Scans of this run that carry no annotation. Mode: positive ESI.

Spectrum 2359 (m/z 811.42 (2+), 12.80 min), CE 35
productMz:665.87 i:5
productMz:666.54 i:12
productMz:680.29 i:52
productMz:680.93 i:14
productMz:722.89 i:13
productMz:727.81 i:4
productMz:736.77 i:100
productMz:737.43 i:26
productMz:788.35 i:19
productMz:789.05 i:9
productMz:793.63 i:9
productMz:1065.41 i:5
productMz:1066.49 i:9
productMz:1164.69 i:9
productMz:1165.55 i:19
productMz:1166.54 i:7
productMz:1221.65 i:5
productMz:1222.54 i:11

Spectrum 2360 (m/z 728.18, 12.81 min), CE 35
productMz:346.16 i:1
productMz:389.14 i:100
productMz:390.10 i:98
productMz:551.20 i:12
productMz:552.11 i:20

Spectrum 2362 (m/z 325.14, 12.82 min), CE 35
productMz:118.28 i:2
productMz:145.20 i:100
productMz:163.23 i:10
productMz:268.20 i:43
productMz:269.22 i:9

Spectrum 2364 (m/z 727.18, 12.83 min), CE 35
productMz:343.21 i:1
productMz:389.10 i:100
productMz:551.16 i:18

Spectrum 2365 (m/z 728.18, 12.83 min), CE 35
productMz:389.15 i:100
productMz:390.13 i:51
productMz:551.09 i:17
productMz:552.14 i:11

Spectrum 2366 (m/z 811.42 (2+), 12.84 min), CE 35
productMz:666.37 i:20
productMz:680.24 i:47
productMz:680.98 i:17
productMz:722.79 i:14
productMz:723.55 i:6
productMz:728.06 i:7
productMz:736.75 i:100
productMz:737.45 i:30
productMz:788.54 i:22
productMz:793.65 i:13
productMz:794.31 i:3
productMz:1065.38 i:5
productMz:1066.52 i:8
productMz:1164.55 i:10
productMz:1165.54 i:22
productMz:1166.65 i:6
productMz:1222.54 i:10
productMz:1223.42 i:3

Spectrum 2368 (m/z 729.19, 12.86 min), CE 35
productMz:345.10 i:1
productMz:389.15 i:97
productMz:390.11 i:82
productMz:391.09 i:100
productMz:551.07 i:8
productMz:552.10 i:10
productMz:553.09 i:33

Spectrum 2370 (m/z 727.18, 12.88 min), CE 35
productMz:389.12 i:100
productMz:551.11 i:17

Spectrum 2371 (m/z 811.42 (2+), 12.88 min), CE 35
productMz:666.21 i:13
productMz:667.08 i:4
productMz:680.24 i:47
productMz:680.97 i:12
productMz:722.81 i:11
productMz:723.54 i:6
productMz:728.06 i:6
productMz:736.37 i:14
productMz:737.13 i:100
productMz:788.56 i:19
productMz:793.61 i:9
productMz:1065.60 i:4
productMz:1066.55 i:4
productMz:1164.57 i:7
productMz:1165.53 i:18
productMz:1166.53 i:7
productMz:1221.66 i:3
productMz:1222.60 i:6

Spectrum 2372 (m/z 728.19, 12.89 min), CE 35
productMz:343.08 i:1
productMz:344.26 i:1
productMz:389.12 i:100
productMz:390.10 i:95
productMz:551.11 i:11
productMz:552.10 i:22

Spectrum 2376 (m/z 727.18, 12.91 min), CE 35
productMz:389.10 i:100
productMz:551.20 i:17

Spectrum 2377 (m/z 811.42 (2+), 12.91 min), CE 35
productMz:665.76 i:5
productMz:666.48 i:11
productMz:680.15 i:47
productMz:680.98 i:12
productMz:722.70 i:13
productMz:727.74 i:4
productMz:736.70 i:100
productMz:737.43 i:21
productMz:788.20 i:16
productMz:788.90 i:4
productMz:793.65 i:8
productMz:801.68 i:4
productMz:1065.40 i:4
productMz:1066.38 i:6
productMz:1164.50 i:9
productMz:1165.49 i:14
productMz:1221.56 i:4
productMz:1222.55 i:5

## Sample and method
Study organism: Spinacia oleracea
Acquired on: LTQ-FT (Thermo Fisher Scientific)
Sample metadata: tissue: leaf; organism: Spinacia oleracea; cultivar: Wasesaradaakari
Project: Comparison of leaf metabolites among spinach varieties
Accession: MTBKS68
